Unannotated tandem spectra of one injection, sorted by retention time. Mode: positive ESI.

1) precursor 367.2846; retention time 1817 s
MZ,rel_int
365.2783,58
365.1905,43
350.3118,61
334.2404,39
331.2828,39
325.2151,55
324.3726,100
308.2635,65
307.2484,58
305.2891,78
303.2203,45
297.2473,51
293.1832,61
289.1516,43
283.0286,71
273.2303,64
257.1944,39
107.0831,51
105.0647,68
99.0885,39
95.0413,70
91.0515,64

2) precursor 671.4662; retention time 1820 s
MZ,rel_int
656.4968,25
655.4969,100
652.4010,23
635.3622,17
460.2684,25
459.2728,47
423.2960,24
397.2367,29
365.2889,16
363.7872,21
358.1448,19
357.3322,51
357.1465,91
317.6964,22
314.3085,23
313.3016,46
309.1927,38
291.2267,17
285.2765,22
265.1651,26
133.0845,57
117.0904,34

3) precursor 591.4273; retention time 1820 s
MZ,rel_int
589.4270,100
573.3815,4
559.4495,4
510.3619,5
485.3141,4
441.2599,5
407.3623,4
371.2144,6
353.2052,4
310.3192,4
309.3275,4
309.1841,4
307.1678,4
289.1770,4
281.2999,4
279.2690,4
277.1943,6
275.2713,5
123.1181,5
111.1104,4
109.0962,8
95.0821,6

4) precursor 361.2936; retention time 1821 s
MZ,rel_int
359.2378,66
359.1420,66
345.2689,55
345.1508,72
344.2039,55
342.3116,60
325.0984,31
318.1221,60
305.2768,69
303.2303,64
285.1866,34
264.0601,33
260.1461,60
187.0981,59
163.1189,55
151.0968,91
131.0858,79
126.0863,69
116.0578,100
97.0245,84
94.0598,76
63.0653,76

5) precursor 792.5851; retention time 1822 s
MZ,rel_int
792.5816,100
777.5700,5
776.5724,6
775.5573,9
584.4308,9
583.4074,11
579.4758,4
526.3980,7
525.3821,8
523.4698,4
483.3457,9
409.3335,10
404.3890,4
400.2264,4
399.2371,14
398.3278,4
343.1611,4
319.2611,6
307.2596,10
291.2322,12
261.2137,4
121.0649,5

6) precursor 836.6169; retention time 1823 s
MZ,rel_int
836.6202,43
820.5887,13
686.4890,9
578.5698,14
577.5257,62
569.3975,38
565.2896,26
435.1682,11
425.4130,9
367.2939,10
357.2903,17
355.9257,9
339.2903,86
313.2665,100
311.2692,9
308.2588,11
307.2729,23
306.2809,10
292.2167,10
275.2178,9
271.1563,9
105.0645,11

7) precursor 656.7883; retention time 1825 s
MZ,rel_int
639.5094,29
591.3724,27
529.3134,30
459.2766,60
458.2978,45
409.3174,36
397.2392,51
363.7855,33
357.3300,63
353.2241,60
342.2733,26
341.7765,28
327.1884,30
317.7020,25
313.3105,43
309.1859,38
283.1809,25
265.1685,50
133.0835,100
117.0879,53
109.1001,33
99.1116,26

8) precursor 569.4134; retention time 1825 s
MZ,rel_int
567.5963,57
566.6215,100
554.2885,26
553.4160,23
553.2916,91
495.3659,27
398.1651,23
397.2301,28
381.3480,26
372.2303,23
371.2372,100
357.1458,24
353.2039,33
309.1819,32
271.1002,56
265.1705,31
264.2687,37
133.0852,65
119.0788,23
109.1007,39
107.0816,35
95.0783,24

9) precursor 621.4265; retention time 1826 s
MZ,rel_int
621.4264,78
619.4080,29
606.4554,16
575.3578,17
507.3350,16
506.3228,21
505.3180,22
456.3373,21
367.2816,17
343.3210,15
311.3099,16
310.2784,25
309.2790,100
297.2762,33
295.1555,17
291.2307,29
273.1911,18
164.0732,18
125.0919,16
107.0761,25
95.0829,21
91.0505,36

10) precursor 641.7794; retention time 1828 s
MZ,rel_int
639.4121,63
625.4879,57
546.3741,37
459.2910,71
429.2639,43
371.2281,45
370.2386,41
353.2226,52
341.7837,41
327.2263,51
313.2999,100
311.1959,57
309.1871,87
301.2664,49
296.1896,49
295.7040,36
291.2173,56
284.2548,39
283.2527,52
265.1653,44
133.0838,87
117.0890,94

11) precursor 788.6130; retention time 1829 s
MZ,rel_int
788.6016,100
775.5388,5
772.5872,7
771.5583,9
583.4225,8
577.5448,3
525.3821,10
524.4888,3
523.4901,3
493.8145,3
405.3024,3
399.2322,4
363.0672,3
348.7499,3
317.2390,6
299.7079,3
291.2072,6
285.1069,3
133.0802,5
115.1112,4
109.0900,3
97.0700,3

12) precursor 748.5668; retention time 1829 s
MZ,rel_int
746.8372,21
746.5649,100
745.5620,26
733.5429,15
732.5143,40
731.5255,65
597.4324,19
547.3295,27
540.3893,26
539.3842,85
493.3247,16
482.3529,45
481.3517,86
413.3666,18
355.2061,28
337.2069,22
335.2541,29
320.7428,15
307.2525,28
306.2589,16
305.2518,29
291.2240,32

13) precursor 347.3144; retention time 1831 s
MZ,rel_int
345.1342,36
333.0189,6
332.1776,36
330.0900,29
274.2511,17
271.2524,34
261.1627,22
260.2748,16
136.1572,12
123.1234,39
117.0629,57
111.0430,45
106.0620,100
101.0695,46
100.9993,17
95.1066,20

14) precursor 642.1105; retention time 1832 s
MZ,rel_int
640.5755,67
623.4700,28
577.4538,25
529.3226,25
459.2818,51
445.3768,25
371.2167,35
363.7913,38
357.3357,59
353.2131,42
342.2865,28
341.7784,43
327.2004,28
313.3128,65
311.1966,28
309.1985,37
295.6831,47
283.2490,42
283.1650,41
265.1642,67
133.0846,100
117.0944,39

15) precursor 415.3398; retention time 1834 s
MZ,rel_int
415.3420,8
413.3253,100
397.3194,9
379.3141,8
366.3098,11
365.3026,48
350.2702,6
348.3027,7
347.2883,21
309.2287,6
302.0949,63
298.2963,6
295.2341,37
293.1575,7
288.2675,8
277.2179,36
270.2183,7
134.0862,6
121.1026,7
120.0863,11
109.0908,7
102.0664,7

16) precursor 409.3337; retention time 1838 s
MZ,rel_int
393.3453,4
392.3432,28
391.3407,100
347.3170,4
285.2794,7
195.1214,3
133.0849,25
107.0707,5
89.0549,3

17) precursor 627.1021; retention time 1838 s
MZ,rel_int
624.5837,30
503.3053,28
447.3795,44
430.3679,43
429.3750,100
415.2512,56
412.3659,40
411.3622,91
397.2459,44
393.3525,34
371.2281,35
363.7842,27
358.3408,26
357.3338,78
353.2172,45
341.7688,31
313.3055,81
311.2502,38
309.1944,24
283.1791,35
265.1642,59
133.0824,82

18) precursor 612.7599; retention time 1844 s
MZ,rel_int
611.1838,29
610.5791,22
610.1912,16
591.3737,16
415.2551,19
397.2450,31
357.3369,29
357.0670,38
356.0705,79
355.0684,100
353.2157,30
327.2030,20
314.3062,15
313.3046,32
311.2115,16
309.1861,38
299.0684,33
269.2768,19
265.1611,25
133.0852,49
117.0873,18
89.0535,17

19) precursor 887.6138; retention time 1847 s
MZ,rel_int
881.5380,31
729.8995,33
703.4907,34
587.1781,28
551.3384,33
523.8096,29
507.8379,27
482.3698,25
467.3500,32
463.3447,27
418.1353,28
399.2581,44
377.1966,26
340.2162,25
333.1920,34
328.1135,28
302.1063,25
289.1763,28
283.2628,100
134.0846,26
133.0835,58
115.0628,28

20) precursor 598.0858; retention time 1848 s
MZ,rel_int
591.3500,12
547.3333,13
503.3096,10
485.2943,13
459.2778,11
441.2668,9
416.2510,9
415.2520,16
397.2468,28
357.3344,48
353.2204,37
328.2148,9
327.1998,14
314.3217,14
313.3095,71
310.2012,11
309.1857,25
287.1739,11
283.1741,22
265.1588,23
133.0855,100
117.0941,36

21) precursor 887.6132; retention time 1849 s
MZ,rel_int
573.4365,26
540.4451,23
515.3354,29
507.2538,25
463.2393,23
443.2945,29
419.2431,28
418.1564,100
399.2449,53
398.2526,42
362.1741,29
358.3436,34
350.2782,23
333.1757,27
327.2053,37
309.2841,26
307.2777,26
302.1124,36
300.2311,25
283.1788,42
111.1260,23
95.0801,32

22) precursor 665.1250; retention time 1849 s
MZ,rel_int
663.4827,19
662.6055,33
650.4300,17
630.4228,16
525.4886,14
524.4826,36
523.4699,100
459.2776,14
416.2981,13
415.2519,15
407.3087,15
387.7824,12
383.3420,13
367.2498,11
339.3290,18
313.2264,13
297.2786,17
277.2170,10
265.1639,18
133.0798,18
117.0873,15
97.0713,20

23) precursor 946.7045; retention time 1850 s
MZ,rel_int
932.6538,69
930.7007,49
812.4584,44
655.1710,41
617.4634,47
599.5366,51
591.3342,40
564.3232,53
496.3131,40
475.3124,46
436.3211,43
423.2977,65
408.3011,45
406.2855,52
363.1599,46
362.1905,100
331.2341,72
286.1520,50
273.1935,49
130.0446,40
121.1011,50
107.1029,42

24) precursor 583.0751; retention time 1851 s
MZ,rel_int
547.3497,16
524.4366,17
503.2938,20
465.2625,19
459.2750,26
415.2513,17
397.2495,39
377.2178,20
371.2299,44
358.3396,23
357.3277,47
353.2233,29
327.1991,27
313.3104,69
311.2201,19
310.1837,16
309.1911,60
283.1774,34
265.1618,57
133.0839,100
117.0858,38
89.0507,30

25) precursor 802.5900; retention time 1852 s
MZ,rel_int
802.5892,48
787.5535,6
786.5673,15
785.5626,10
472.3305,3
443.2796,5
418.1572,3
415.3282,7
398.2395,4
292.7880,3
292.7087,3
284.2666,40
283.2644,100

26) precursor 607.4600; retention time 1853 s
MZ,rel_int
605.4427,6
590.4305,7
589.4310,30
556.4158,6
489.0596,8
415.0322,7
407.2966,17
355.0703,68
349.2541,17
311.2824,14
309.2729,11
308.2614,17
307.2618,100
299.0667,10
291.2183,26
285.0058,6
283.2639,10
133.0865,6
117.0907,25
109.1002,8
99.0477,7
95.0816,6

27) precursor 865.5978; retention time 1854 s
MZ,rel_int
859.5616,40
859.0618,26
858.5963,21
858.1021,30
857.5687,20
662.4360,15
499.3631,18
482.3702,18
421.2346,21
388.2695,20
386.2916,22
375.1954,17
357.3350,50
342.7743,18
342.2962,25
333.1905,33
318.7161,15
313.3039,52
309.1902,23
283.1832,16
267.1847,15
133.0838,100

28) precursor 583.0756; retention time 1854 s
MZ,rel_int
547.3395,18
459.2817,16
441.2776,13
415.2566,12
397.2389,27
377.2147,23
371.2239,27
358.3303,11
357.3424,34
353.2169,37
327.2070,18
314.3130,14
313.3069,75
311.2406,17
309.1886,40
295.6893,20
289.7383,13
283.1756,19
265.1626,41
133.0879,100
117.0899,46
89.0578,16

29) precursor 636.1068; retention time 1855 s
MZ,rel_int
547.3448,21
437.2375,21
397.2255,23
384.3513,27
383.3500,63
353.2190,28
339.3264,57
327.2101,22
324.2504,19
309.1888,60
296.1892,23
295.6877,39
283.1759,25
274.1737,18
265.1705,46
133.0849,100
117.0876,54
115.1021,20
111.1136,41
109.0946,30
97.0981,39
95.0827,20

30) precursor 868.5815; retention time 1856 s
MZ,rel_int
720.4584,43
710.6591,63
709.6226,55
663.4715,41
558.2345,52
477.3268,42
434.2754,45
423.2943,61
412.7659,47
377.2019,40
376.7294,49
353.2425,43
351.2740,41
336.7486,56
328.7516,96
321.7373,45
313.7480,100
309.2490,52
278.1124,42
122.0588,42
117.0867,51
89.0687,50

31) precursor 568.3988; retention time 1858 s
MZ,rel_int
566.6171,100
565.6081,17
547.3370,11
503.3044,17
415.2513,10
397.2398,15
377.2217,12
371.2296,22
358.3350,11
357.3365,29
353.2155,29
327.2043,19
313.3093,50
309.1877,32
298.3440,10
283.1796,23
265.1642,21
177.1076,11
133.0858,80
117.0897,24
113.0614,10
89.0567,11

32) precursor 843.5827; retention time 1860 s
MZ,rel_int
843.5814,100
837.5557,23
836.5662,20
836.0721,88
835.5741,47
835.0825,13
723.4451,11
421.2385,10
397.2405,12
377.2108,20
363.7870,24
357.3423,31
353.2208,17
342.2723,18
341.7733,15
313.3095,38
309.1932,26
296.1887,12
274.1724,11
133.0837,58
117.0921,27
89.0561,10

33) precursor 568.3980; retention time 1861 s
MZ,rel_int
566.6204,86
547.3243,14
459.2827,9
415.2509,15
397.2428,30
377.2163,14
371.2285,27
357.3361,39
353.2177,25
341.7675,8
327.2021,23
314.3051,8
313.3071,54
309.1913,38
283.1833,18
276.1563,9
269.2877,11
265.1632,24
177.1112,9
133.0854,100
117.0885,38
89.0526,11

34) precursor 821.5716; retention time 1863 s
MZ,rel_int
821.5710,100
816.0355,6
815.5479,10
814.5651,13
814.0642,16
813.5612,56
813.0563,18
386.3084,5
385.8069,5
363.7861,11
357.3312,13
342.2706,5
341.7760,10
314.3149,5
313.3123,13
309.1844,7
295.6811,7
274.1781,6
133.0875,41
117.0902,29
113.0548,7
89.0538,5

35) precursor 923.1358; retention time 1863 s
MZ,rel_int
687.4341,54
679.5106,62
646.7032,51
592.4529,67
571.3952,54
567.3048,51
529.3654,83
516.3804,52
507.2828,59
437.2289,79
425.3138,53
376.1949,49
371.1036,51
338.1227,58
337.2553,63
307.2773,100
285.1654,56
268.1795,54
265.1601,53
163.1452,56
125.1256,63
115.0894,49

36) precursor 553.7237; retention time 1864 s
MZ,rel_int
551.6321,51
550.6172,30
547.3292,19
539.4208,12
503.2992,16
459.2791,13
441.2649,14
397.2408,22
377.2148,12
371.2225,29
357.3353,30
355.0703,11
353.2188,41
327.2077,21
313.3099,64
311.2141,21
309.1885,26
283.1785,14
276.1536,13
265.1595,18
133.0868,100
117.0928,24

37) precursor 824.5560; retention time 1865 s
MZ,rel_int
816.5142,54
790.4496,47
551.2919,68
465.2663,63
463.2326,46
442.3207,63
421.2442,97
419.2240,49
402.7930,78
389.2682,46
372.7951,60
357.7644,56
353.2605,67
344.2547,85
331.2879,50
313.3113,49
309.2692,100
306.7624,47
300.2292,52
299.7328,60
289.1624,60
277.7169,67

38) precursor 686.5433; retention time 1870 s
MZ,rel_int
686.5372,100
684.5457,3
683.4885,1
670.5031,1
669.4936,2
579.4423,2
540.4410,2
523.4865,1
414.2905,1
413.2912,3
398.1577,1
391.2985,1
358.1395,1
357.1496,2
308.2570,1
302.2767,1
301.2692,2
283.1768,1
263.2338,1
262.7130,1
117.0874,1
103.0404,1

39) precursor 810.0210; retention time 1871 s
MZ,rel_int
810.0212,44
795.5755,26
674.4990,12
599.4504,11
552.5040,12
551.5103,39
539.2985,21
465.3215,16
407.2924,10
358.2666,10
349.2691,10
331.2633,13
313.2753,47
312.2944,25
311.2942,100
300.2250,12
299.7293,11
291.2129,28
270.7111,23
262.1957,13
133.0853,10
117.0900,39

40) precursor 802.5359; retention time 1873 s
MZ,rel_int
794.9973,46
794.5208,40
794.0065,75
737.4681,48
682.3889,54
569.2987,45
471.3247,39
449.3574,39
440.9669,39
421.2420,100
402.7868,38
377.2028,91
358.7622,38
333.1895,37
314.3096,54
313.3110,61
308.2586,65
292.7213,89
289.1671,44
276.1524,76
270.7172,37
133.0797,61

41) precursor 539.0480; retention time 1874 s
MZ,rel_int
537.3821,11
536.5996,100
485.3506,13
471.3337,10
459.2836,12
421.2524,11
397.2306,10
377.2184,11
371.2881,54
357.3260,12
355.2442,10
353.2206,13
327.2000,60
314.3083,14
309.2105,10
292.0587,11
283.2601,14
133.0863,95
125.1272,10
109.0956,10
105.0634,11
89.0548,19

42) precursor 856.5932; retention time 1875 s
MZ,rel_int
849.0680,96
848.5911,78
778.5527,45
778.0392,27
485.3053,28
441.2701,26
437.2397,44
399.3354,27
393.2060,27
383.3468,42
370.2309,22
340.3180,22
317.6869,25
312.2822,24
311.2926,55
135.0931,24
134.0837,28
133.0818,100
131.0662,23
117.0927,26
97.0947,34
89.0562,24

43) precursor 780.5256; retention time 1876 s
MZ,rel_int
780.5228,100
773.0235,5
772.5098,9
772.0113,9
771.4985,6
767.5547,13
746.4349,4
573.4186,4
443.2954,4
421.2422,4
385.2512,4
377.2119,8
375.1904,4
366.2643,6
333.1878,4
320.1794,7
314.3121,4
313.3020,6
309.2755,54
300.7303,6
300.2266,7
133.0840,15

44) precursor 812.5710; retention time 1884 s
MZ,rel_int
806.5431,14
805.0676,41
804.5557,100
804.0480,14
679.4363,16
551.5016,13
505.3214,12
397.2465,12
383.3574,18
339.3230,31
313.2787,20
312.2961,17
311.2972,44
309.2050,13
295.6876,14
134.0838,13
133.0841,60
117.0907,18
111.1159,20
109.0997,12
97.0976,14
95.0801,23

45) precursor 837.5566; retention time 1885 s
MZ,rel_int
821.6279,11
790.4416,11
578.5159,27
577.5167,81
540.2764,16
539.2942,18
500.3391,11
465.2686,11
437.2388,11
371.2255,10
357.2791,12
349.1792,13
340.2918,17
339.2871,75
323.2894,9
314.2782,15
313.2671,100
287.1395,12
277.7085,10
117.0867,10
109.1238,10
107.0839,10

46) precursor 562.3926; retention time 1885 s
MZ,rel_int
547.3375,18
503.3012,23
441.2610,19
415.2606,23
398.2431,14
397.2412,21
383.3580,14
370.2433,18
353.2184,17
340.3208,17
339.3185,43
327.2056,17
310.2037,13
309.2749,29
309.1965,30
308.2576,19
307.2603,17
276.1441,17
133.0840,100
117.0922,36
109.0980,19
97.0961,24

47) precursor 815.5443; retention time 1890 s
MZ,rel_int
815.5489,100
807.5429,13
800.5941,14
799.6099,12
639.3514,14
574.3841,14
563.3377,10
481.2727,19
437.2419,14
421.2313,12
408.2162,13
393.2170,17
379.2660,11
356.2396,10
351.2644,11
349.1832,24
339.3207,18
309.2621,10
254.1401,16
115.0736,18
111.1158,14
105.0714,14

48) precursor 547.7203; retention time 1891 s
MZ,rel_int
545.3763,28
532.4220,35
531.4207,52
529.3868,22
397.2560,18
393.1983,18
381.3393,15
371.2285,23
339.3175,33
311.2054,15
309.1808,29
299.3528,13
298.3436,92
296.3290,100
283.1707,79
270.3249,13
270.2082,16
123.1150,18
111.1167,32
109.0989,37
97.0935,28
95.0938,15

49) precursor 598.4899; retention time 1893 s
MZ,rel_int
598.4894,100
581.4565,2
492.3977,1
491.3946,3
452.3654,1
451.3564,3
433.3578,1
413.3445,1
412.3587,4
411.3583,13
407.3299,1
345.2979,2
323.2064,2
302.2788,2
301.2731,10
265.1661,1
257.2459,1
133.0851,1
131.1024,1
129.0905,1
117.0924,2
89.0557,1

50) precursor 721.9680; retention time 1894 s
MZ,rel_int
721.9654,100
719.5159,9
714.4533,7
713.9578,17
713.4572,21
707.5375,22
459.2834,8
397.2525,7
396.2643,7
374.2586,11
357.3426,9
352.2430,15
314.3149,7
313.3112,29
311.2899,12
309.1860,7
306.1548,12
284.1477,18
262.1291,21
177.1060,7
133.0816,10
117.0944,8

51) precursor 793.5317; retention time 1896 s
MZ,rel_int
793.5214,100
789.4404,33
786.0320,22
785.0159,21
694.9182,11
682.7543,12
437.2084,11
431.2544,11
415.2654,14
401.2924,12
393.1977,18
350.1891,16
349.7713,11
340.3333,11
333.1849,27
320.2642,11
307.2556,29
305.1381,11
276.1589,11
254.2078,13
117.0766,12
103.0380,11

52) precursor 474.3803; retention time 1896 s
MZ,rel_int
474.3835,3
472.3615,11
457.3499,5
309.2814,18
308.2636,19
307.2621,100
95.0788,3

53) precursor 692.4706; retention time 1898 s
MZ,rel_int
692.4712,23
690.4919,29
689.9911,63
689.4907,22
683.4548,8
682.4898,7
681.9785,12
681.4766,33
680.9761,12
569.3506,9
357.3345,17
353.2155,8
341.7751,8
314.3133,7
313.3087,23
309.1915,7
265.1631,7
177.1142,15
134.0878,10
133.0853,100
131.0682,9
117.0907,25

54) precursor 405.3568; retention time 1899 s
MZ,rel_int
403.3110,72
389.2976,62
387.2896,65
386.3442,27
385.3652,36
369.3380,35
362.1023,12
343.2487,44
333.1873,28
329.3091,19
322.2596,27
299.2545,67
282.2502,54
277.2193,38
271.2176,56
263.1178,24
142.1678,54
121.0568,62
119.0838,100
111.1105,53
103.0481,68

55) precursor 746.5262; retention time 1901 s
MZ,rel_int
746.5229,100
740.4736,5
739.5191,5
739.0139,14
738.5100,32
738.0115,30
613.3793,5
612.8765,7
383.3529,9
376.7958,5
339.3256,11
309.1873,6
295.6944,5
265.1664,4
177.1146,5
133.0845,46
117.0904,12
111.1144,8
109.0994,5
102.0655,4
97.0982,6
95.0837,4

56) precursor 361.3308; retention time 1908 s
MZ,rel_int
347.3236,58
345.1723,22
317.9142,28
315.2982,47
255.1238,12
254.9033,16
131.1326,27
113.1273,100
97.0943,51

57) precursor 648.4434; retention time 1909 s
MZ,rel_int
648.4408,6
646.4666,5
645.9657,15
645.4635,6
637.9524,5
637.4527,13
636.9505,7
397.2401,5
358.3439,5
357.3344,13
353.2187,8
314.3115,6
313.3108,18
309.1898,8
265.1656,7
177.1138,15
134.0881,9
133.0847,100
131.0684,5
117.0893,20
111.1150,8
89.0549,6

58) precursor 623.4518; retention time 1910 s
MZ,rel_int
623.4473,15
615.4356,14
614.9363,21
503.3054,11
502.8140,12
494.8003,9
494.2993,14
441.2747,10
397.2376,16
358.3383,10
357.3345,52
353.2189,20
341.7792,13
319.7590,10
314.3076,11
313.3102,62
311.2403,10
309.1937,24
283.1737,9
265.1641,25
133.0853,100
117.0896,34

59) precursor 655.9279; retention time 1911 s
MZ,rel_int
655.9287,100
653.5088,22
647.8972,26
647.4182,36
641.5088,30
639.4966,20
629.2779,31
407.3122,25
398.2422,25
393.1963,23
358.3380,32
357.3319,53
353.2123,58
349.2547,20
327.2043,24
313.3109,94
310.2837,45
309.2665,43
306.1505,22
284.1446,46
262.1213,60
133.0868,37

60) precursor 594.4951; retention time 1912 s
MZ,rel_int
592.6606,5
592.4310,4
581.4850,5
577.4646,15
576.4651,8
575.4388,16
454.3632,6
420.1590,4
385.3525,4
361.2896,11
357.2293,5
353.2050,5
327.2155,10
323.6977,4
289.2419,14
283.1409,5
261.1887,6
146.1265,21
145.1242,100
136.0909,4
116.0511,4
111.1127,4

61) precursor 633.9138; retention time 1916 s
MZ,rel_int
625.9039,25
514.2787,23
513.2607,32
482.3724,25
465.3527,37
425.3047,23
407.2935,47
397.2274,30
373.1027,28
357.3321,78
353.2174,46
349.2594,52
313.3094,74
309.1965,56
306.7234,27
291.2155,53
284.1479,52
262.1259,100
261.1917,25
175.1293,26
133.0882,52
117.0890,79

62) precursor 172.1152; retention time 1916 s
MZ,rel_int
130.1515,100

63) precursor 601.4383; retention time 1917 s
MZ,rel_int
592.9234,10
591.3599,8
547.3276,9
480.7997,9
472.2883,10
441.2672,9
397.2419,15
358.3400,9
357.3367,30
353.2139,22
314.3114,8
313.3092,45
309.1902,19
283.1738,7
265.1627,15
177.1143,7
134.0878,7
133.0846,100
131.0670,7
117.0896,20
111.1156,7
97.0968,9

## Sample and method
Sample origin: Bacteria (unidentified marine isolate)
MS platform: micrOTOF-Q II
Study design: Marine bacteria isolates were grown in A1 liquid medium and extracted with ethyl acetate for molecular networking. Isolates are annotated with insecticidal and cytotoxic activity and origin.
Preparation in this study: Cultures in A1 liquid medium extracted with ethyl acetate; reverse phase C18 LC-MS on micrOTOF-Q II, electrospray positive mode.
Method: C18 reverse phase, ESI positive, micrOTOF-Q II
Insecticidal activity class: B
Medium: A1 liquid medium
Extract: ethyl acetate
Material: bacterial culture extract
Dataset: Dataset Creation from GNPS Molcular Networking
